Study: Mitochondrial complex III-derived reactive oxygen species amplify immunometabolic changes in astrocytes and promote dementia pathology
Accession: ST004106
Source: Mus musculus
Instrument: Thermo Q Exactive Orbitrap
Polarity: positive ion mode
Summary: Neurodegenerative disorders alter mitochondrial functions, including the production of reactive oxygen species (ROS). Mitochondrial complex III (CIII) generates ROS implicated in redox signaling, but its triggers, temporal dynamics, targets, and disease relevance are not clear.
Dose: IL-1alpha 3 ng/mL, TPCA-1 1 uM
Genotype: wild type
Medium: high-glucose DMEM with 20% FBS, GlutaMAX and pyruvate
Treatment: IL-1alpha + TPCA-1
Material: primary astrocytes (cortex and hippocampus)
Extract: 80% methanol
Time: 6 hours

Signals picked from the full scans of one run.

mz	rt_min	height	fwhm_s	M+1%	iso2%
141.066	7.81	5.5e5	14	8	-
183.061	7.85	8.8e5	241	3	-
203.139	7.97	7.8e5	13	9	-
236.038	8.04	7.8e5	16	11	15
148.097	8.04	5.3e5	16	7	-
72.081	8.20	2.5e6	6	-	-
263.085	8.22	9.1e5	19	15	15
317.155	8.27	6.2e5	11	19	15
118.086	8.29	6.9e7	14	0	-
119.089	8.29	4.1e6	14	3	-
72.081	8.29	3.4e6	6	6	-
241.103	8.29	2.2e6	15	14	14
159.113	8.29	6.1e5	12	8	-
118.082	8.33	4.8e5	14	-	-
170.092	8.35	4.3e6	15	8	1
124.087	8.35	6.8e5	37	-	-
74.096	8.35	4.5e5	36	-	-
116.070	8.37	3.6e7	14	0	-
117.074	8.37	2.0e6	14	5	-
124.024	8.39	7.0e5	143	-	-
239.087	8.39	6.7e5	14	11	15
104.107	8.49	1.3e7	5	-	-
206.077	8.56	6.7e6	234	10	15
229.154	8.56	5.2e5	15	11	-
206.027	8.66	7.5e5	31	-	-
247.003	8.66	4.9e5	20	12	14
98.071	8.70	6.8e5	41	-	-
162.112	8.79	3.7e7	12	8	1
160.133	8.79	3.3e6	11	9	-
189.087	8.79	6.2e5	12	9	-
146.117	8.81	4.6e6	11	8	-
83.060	8.81	3.0e6	50	-	-
136.075	8.83	1.9e6	6	-	-
104.102	8.85	6.5e5	16	-	-
166.051	8.89	1.7e6	174	12	10
104.107	8.91	2.0e8	4	6	-
165.051	8.91	1.5e7	58	4	14
136.075	8.91	3.0e6	5	-	-
124.024	8.91	7.3e5	40	-	-
105.105	8.91	6.2e5	7	8	-
243.183	8.93	9.5e5	7	12	35
305.097	8.93	7.3e5	21	-	-
565.187	8.93	6.4e5	12	42	15
184.045	8.93	6.2e5	76	13	-
221.185	8.93	5.6e5	7	10	-
104.107	8.95	2.1e8	12	0	-
165.054	8.95	3.3e6	13	10	7
182.081	8.97	3.2e7	16	10	-
105.110	8.97	1.2e7	7	2	-
136.075	8.97	3.3e6	9	9	-
225.072	8.97	1.8e6	123	-	-
384.113	8.97	1.2e6	17	26	14
123.044	8.97	8.0e5	16	8	-
119.049	8.97	4.9e5	16	9	-
263.061	8.99	2.8e6	23	15	15
122.071	9.03	6.5e5	30	8	6
228.097	9.03	4.6e5	11	9	-
265.111	9.05	4.5e6	28	11	4
122.081	9.05	6.9e5	16	5	5
203.052	9.05	4.8e5	12	-	-
285.042	9.07	4.9e5	30	16	-
139.050	9.09	8.7e5	12	7	3
132.102	9.13	7.9e5	48	-	-
170.092	9.18	4.0e6	14	8	1
175.107	9.26	1.7e6	14	8	-
118.086	9.28	1.1e7	42	6	-
205.068	9.34	3.5e6	20	6	-
265.076	9.37	1.1e6	20	14	13
218.113	9.37	7.2e5	11	8	-
287.058	9.39	6.3e5	20	16	13
104.070	9.45	2.2e6	23	-	-
130.086	9.45	2.2e6	14	6	-
104.070	9.56	3.1e6	12	4	-
106.086	9.56	4.8e5	20	5	-
285.042	9.58	6.7e5	11	14	14
148.097	9.60	4.9e5	36	7	-
263.061	9.62	3.4e6	15	15	14
234.077	9.66	2.7e6	10	7	5
203.052	9.66	2.5e6	9	7	-
229.118	9.66	1.6e6	18	11	2
244.079	9.66	1.1e6	7	10	-
105.042	9.66	1.1e6	12	5	-
263.072	9.66	5.8e5	11	9	-
293.071	9.66	4.6e5	10	38	-
391.101	9.68	1.0e6	7	13	-
468.140	9.70	5.7e5	7	13	-
83.060	9.72	4.3e6	19	-	-
230.575	9.72	1.6e6	8	27	-
280.091	9.74	1.2e8	21	9	1
269.094	9.74	8.0e6	21	29	-
340.100	9.74	1.3e6	16	-	-
221.018	9.74	1.1e6	21	-	-
296.065	9.76	8.9e6	21	9	-
408.630	9.76	1.1e6	11	54	-
397.645	9.78	2.1e7	14	37	-
336.086	9.78	7.2e5	15	-	-
537.681	9.78	5.0e5	12	-	-
586.174	9.78	4.4e5	15	63	-
124.999	9.82	6.7e5	15	-	-
132.101	9.82	6.4e5	6	-	-
72.748	9.82	4.8e5	6	-	-
258.109	9.84	4.0e8	15	9	1
526.196	9.84	6.1e7	12	51	-
537.194	9.84	3.0e7	14	18	4
654.747	9.84	1.4e7	11	61	-
83.060	9.84	4.2e6	15	-	-
259.107	9.84	1.4e6	16	-	-
81.045	9.84	9.7e5	65	-	-
515.212	9.86	1.8e7	9	17	3
132.066	9.86	8.3e6	22	6	-
794.295	9.86	3.9e6	11	32	8
104.107	9.86	3.1e6	15	-	-
783.298	9.86	1.9e6	8	81	-
665.745	9.86	1.8e6	9	44	-
553.167	9.86	1.6e6	13	22	-
120.065	9.86	8.8e5	4	-	-
772.314	9.86	5.4e5	8	-	-
90.055	9.88	2.1e6	6	-	-
133.073	9.88	1.9e6	7	-	-
316.162	9.88	1.3e6	11	-	-
537.697	9.88	9.6e5	11	-	-
184.073	9.88	7.7e5	15	-	-
258.087	9.88	5.8e5	16	-	-
389.178	9.90	8.4e6	13	13	3
668.263	9.90	1.4e6	9	24	-
646.281	9.90	5.4e5	8	-	-
463.180	9.92	5.4e6	11	47	-
411.160	9.92	2.6e6	11	13	-
247.128	9.92	7.1e5	14	-	-
334.629	9.93	1.5e6	11	37	-
468.163	9.93	7.5e5	7	48	-
102.055	9.95	1.8e6	5	-	-
132.072	9.95	1.5e6	15	-	-
400.163	9.95	8.6e5	8	42	-
132.070	9.95	6.7e5	15	-	-
90.055	9.97	1.5e7	5	-	-
263.145	9.97	3.4e6	9	9	-
136.048	9.97	1.1e6	9	-	-
270.092	9.97	9.6e5	21	-	-
486.170	9.97	7.8e5	7	49	-
339.607	9.97	6.3e5	7	42	-
298.063	9.97	5.4e5	21	-	-
692.250	9.97	5.3e5	8	37	-
132.076	9.99	2.6e8	16	5	-
129.066	9.99	4.1e6	6	-	-
154.058	9.99	4.0e6	9	4	-
133.073	9.99	2.8e6	12	4	-
74.060	9.99	1.6e6	5	-	-
200.072	9.99	1.2e6	11	21	-
168.076	9.99	1.1e6	14	13	-
114.066	9.99	6.0e5	20	-	-
598.215	9.99	5.3e5	8	57	-
157.073	10.01	1.7e6	5	-	-
399.136	10.01	1.2e6	8	26	23
435.148	10.01	1.0e6	7	29	15
468.140	10.01	4.8e5	12	11	-
120.060	10.01	4.8e5	7	-	-
270.586	10.03	9.5e5	8	50	-
469.664	10.03	4.8e5	8	31	-
90.055	10.05	3.7e7	5	-	-
129.066	10.05	5.2e6	12	5	-
217.129	10.05	8.1e5	12	-	-
120.061	10.05	7.2e5	14	-	-
214.067	10.05	4.5e5	12	-	-
83.060	10.07	3.5e6	9	-	-
74.060	10.07	3.0e6	5	-	-
261.092	10.07	4.8e5	12	-	-
230.095	10.07	4.6e5	15	-	-
120.065	10.09	1.1e8	13	0	1
178.058	10.09	8.9e6	18	7	-
102.055	10.09	8.2e6	13	5	-
121.069	10.09	4.8e6	11	15	-
521.193	10.09	7.9e5	9	38	18
380.152	10.09	6.9e5	7	-	-
441.155	10.09	6.9e5	14	26	8
194.032	10.09	4.9e5	18	-	-
156.076	10.11	3.9e8	15	7	-
90.055	10.11	4.7e7	5	4	-
110.071	10.11	1.1e7	13	8	-
74.060	10.11	3.1e6	6	5	-
81.045	10.11	9.0e5	5	-	-
161.092	10.11	7.3e5	14	-	-
95.060	10.11	4.8e5	28	-	-
781.300	10.11	4.7e5	8	37	-
380.165	10.13	1.9e7	12	14	2
402.147	10.13	1.4e7	12	14	4
157.074	10.13	4.2e6	14	7	-
131.081	10.13	1.7e6	14	-	-
418.121	10.13	9.6e5	11	20	9
82.052	10.13	6.6e5	14	-	-
90.055	10.15	4.7e7	7	4	-
260.123	10.15	6.0e5	11	8	-
156.082	10.17	3.7e6	11	-	-
203.052	10.17	3.0e6	16	6	-
247.057	10.17	6.8e5	12	-	-
83.060	10.19	3.4e6	13	-	-
114.091	10.19	9.4e5	118	-	-
104.070	10.19	8.5e5	15	-	-
105.042	10.19	8.4e5	20	-	-
175.119	10.19	5.1e5	22	-	-
391.101	10.21	3.3e6	14	13	4
251.054	10.21	1.0e6	8	11	16
390.104	10.21	8.8e5	15	-	-
196.063	10.21	8.5e5	11	-	-
244.079	10.21	7.7e5	16	-	-
511.155	10.21	6.8e5	8	29	16
407.075	10.21	4.8e5	15	21	-
335.094	10.23	1.8e6	14	15	-
130.086	10.23	8.4e5	15	9	-
234.076	10.25	1.9e6	18	-	-
189.123	10.25	1.2e6	12	7	-
81.045	10.25	8.4e5	11	-	-
126.022	10.25	7.3e5	4	-	-
241.016	10.25	5.8e5	8	12	19
104.070	10.27	9.5e5	5	-	-
146.092	10.27	8.1e5	14	-	-
92.016	10.27	5.6e5	14	-	-
304.099	10.31	6.2e5	8	13	-
169.058	10.33	5.6e6	7	5	-
84.044	10.33	6.9e5	5	-	-
235.041	10.33	6.2e5	9	-	-
185.032	10.33	5.6e5	7	-	-
229.118	10.35	3.4e6	21	-	-
101.071	10.35	8.3e5	5	-	-
114.091	10.37	1.1e6	322	7	-
349.117	10.37	7.8e5	8	-	-
103.086	10.37	5.8e5	17	-	-
110.027	10.39	1.7e7	15	2	5
252.107	10.39	1.9e6	9	9	-
148.003	10.39	1.5e6	22	-	-
131.118	10.39	7.5e5	6	-	-
523.048	10.39	5.0e5	13	-	-
117.066	10.39	4.9e5	13	-	-
84.044	10.41	7.5e6	6	-	-
290.134	10.41	6.1e6	15	-	-
282.118	10.41	4.7e6	9	13	-
380.111	10.41	7.3e5	9	8	-
198.097	10.41	7.0e5	5	-	-
302.070	10.41	4.9e5	5	-	-
167.048	10.43	3.4e6	15	5	5
499.055	10.43	1.2e6	21	-	-
285.046	10.43	7.4e5	21	-	-
450.046	10.43	5.7e5	21	-	-
314.031	10.43	4.6e5	14	-	-
707.074	10.44	1.2e6	20	-	-
553.057	10.44	9.3e5	20	-	-
196.006	10.44	7.5e5	29	-	-
442.058	10.44	6.8e5	22	-	-
126.022	10.46	4.8e7	14	3	4
101.071	10.46	9.1e6	8	6	-
147.066	10.46	1.7e6	16	-	-
143.048	10.46	1.5e6	13	-	-
387.035	10.46	1.1e6	9	-	-
194.009	10.46	8.7e5	31	-	-
554.056	10.46	7.5e5	19	-	-
710.068	10.46	5.9e5	16	-	-
550.062	10.46	5.0e5	16	-	-
658.064	10.46	4.9e5	20	-	-
711.068	10.48	9.6e6	20	14	108
147.071	10.48	9.1e6	8	-	-
130.045	10.48	3.2e6	11	-	-
178.071	10.48	2.5e6	26	8	-
251.036	10.48	2.3e6	12	-	-
719.056	10.48	2.3e6	20	5	29
446.052	10.48	2.1e6	21	-	-
336.052	10.48	1.6e6	22	-	-
391.052	10.48	1.0e6	20	-	-
179.040	10.48	9.1e5	21	-	-
555.054	10.48	6.6e5	8	58	-
130.042	10.48	5.7e5	18	-	-
192.122	10.48	4.6e5	14	-	-
389.055	10.48	4.6e5	20	-	-
171.076	10.50	3.8e7	9	8	1
84.044	10.50	1.6e7	5	4	-
102.055	10.50	2.9e6	16	-	-
444.055	10.50	1.9e6	21	-	-
448.050	10.50	1.3e6	20	-	-
291.137	10.50	7.8e5	14	-	-
129.066	10.50	7.3e5	13	-	-
660.062	10.50	5.7e5	19	-	-
147.076	10.52	1.3e9	13	6	1
130.050	10.52	4.4e8	15	0	1
131.053	10.52	2.5e7	13	2	1
148.073	10.52	9.8e6	13	5	-
715.062	10.52	8.6e6	20	11	56
338.049	10.52	3.0e6	22	-	-
393.049	10.52	1.2e6	19	-	-
177.043	10.52	1.1e6	20	-	-
225.053	10.52	8.7e5	12	-	-
551.060	10.52	7.8e5	21	-	-
395.047	10.52	5.1e5	20	-	-
709.071	10.54	4.5e6	21	-	-
340.046	10.54	2.8e6	21	-	-
342.043	10.54	1.1e6	21	-	-
497.059	10.54	9.1e5	21	-	-
293.145	10.54	7.5e5	7	-	-
230.044	10.54	6.7e5	16	-	-
287.043	10.54	4.4e5	21	-	-
169.058	10.56	3.9e6	9	3	-
104.070	10.56	2.3e6	7	7	-
310.112	10.56	2.2e6	16	16	11
292.102	10.56	6.4e5	16	-	-
147.097	10.56	6.3e5	8	-	-
185.032	10.56	5.5e5	11	-	-
503.049	10.56	4.9e5	19	-	-
283.049	10.56	4.9e5	20	-	-
714.063	10.58	1.4e6	20	-	-
501.051	10.58	9.0e5	21	-	-
147.093	10.58	8.0e5	11	-	-
274.091	10.58	6.4e5	19	-	-
147.059	10.58	5.8e5	13	-	-
137.071	10.60	8.7e6	7	-	-
170.057	10.60	1.2e6	15	-	-
552.059	10.60	9.3e5	20	-	-
144.982	10.60	8.2e5	5	-	-
169.985	10.60	5.4e5	15	-	-
101.071	10.62	6.3e6	6	-	-
147.065	10.62	8.5e5	18	-	-
318.129	10.68	1.1e6	26	14	-
76.039	10.72	6.9e6	5	-	-
123.055	10.72	2.3e6	8	8	-
163.071	10.72	9.3e5	5	-	-
117.066	10.74	1.2e6	5	-	-
266.123	10.74	5.8e5	12	15	-
332.561	10.76	4.2e6	13	23	-
686.097	10.76	6.0e5	12	24	-
133.060	10.78	5.8e6	11	5	-
137.071	10.80	1.2e7	22	8	1
664.115	10.80	5.8e6	13	24	6
123.055	10.80	2.6e6	15	-	-
106.050	10.82	2.0e7	4	-	-
117.066	10.82	2.8e6	9	5	-
163.071	10.82	2.7e6	11	-	-
81.045	10.82	8.8e5	319	-	-
451.073	10.82	5.9e5	9	38	-
188.066	10.82	5.0e5	12	-	-
120.065	10.84	9.4e6	25	-	-
118.086	10.84	8.8e6	429	-	-
258.109	10.84	7.8e6	6	9	-
132.077	10.84	2.9e6	5	-	-
104.107	10.84	1.7e6	5	-	-
132.102	10.84	1.1e6	14	-	-
116.070	10.84	8.9e5	14	-	-
148.060	10.84	8.4e5	14	-	-
114.066	10.84	8.2e5	5	-	-
180.086	10.84	5.4e5	11	-	-
320.090	10.84	5.3e5	11	16	-
166.086	10.84	5.3e5	12	-	-
106.050	10.86	6.2e7	4	-	-
227.113	10.86	9.6e6	12	9	-
118.061	10.86	9.1e6	13	4	-
291.118	10.86	7.6e5	12	11	-
309.128	10.88	3.3e7	11	12	2
76.039	10.88	2.5e7	6	3	-
216.063	10.88	2.4e7	12	6	1
284.079	10.88	2.2e6	13	11	5
198.052	10.88	1.3e6	12	-	-
159.076	10.88	1.2e6	4	-	-
238.045	10.90	6.4e6	11	6	2
162.076	10.90	1.8e6	11	8	-
431.118	10.90	1.4e6	9	14	-
453.100	10.90	7.8e5	8	11	-
254.018	10.90	6.7e5	12	-	-
343.074	10.90	6.1e5	9	20	-
157.074	10.90	4.5e5	17	-	-
239.138	10.90	4.4e5	19	20	-
156.076	10.92	3.9e7	15	7	1
107.053	10.92	2.9e6	11	-	-
150.076	10.92	9.2e5	11	-	-
260.026	10.92	8.6e5	12	-	-
272.079	10.92	7.7e5	12	-	-
150.013	10.92	6.7e5	9	-	-
108.054	10.92	6.5e5	8	-	-
212.095	10.93	9.4e6	18	7	4
88.039	10.93	3.0e6	9	3	-
365.105	10.93	1.4e6	12	20	-
110.071	10.93	1.0e6	15	-	-
106.053	10.93	5.9e5	11	-	-
233.061	10.93	5.1e5	9	16	16
331.110	10.95	3.8e6	11	12	2
169.058	10.95	1.6e6	13	6	-
98.071	10.95	9.4e5	160	-	-
298.096	10.95	7.3e5	11	10	-
347.084	10.95	6.2e5	9	14	-
274.088	10.95	6.1e5	9	-	-
194.084	10.95	5.8e5	20	-	-
338.103	10.95	5.8e5	8	-	-
250.093	10.95	5.7e5	12	-	-
164.092	10.95	5.3e5	9	-	-
175.119	10.95	5.2e5	14	-	-
89.107	10.95	5.1e5	14	-	-
218.150	10.95	4.8e5	11	-	-
399.144	10.97	2.4e7	11	16	4
176.103	10.97	1.6e7	10	6	1
159.076	10.97	5.4e6	10	8	-
83.060	10.97	3.5e6	41	-	-
198.085	10.97	2.6e6	7	7	-
260.074	10.97	1.2e6	7	12	-
238.092	10.97	9.5e5	14	-	-
171.112	10.97	4.9e5	26	12	-
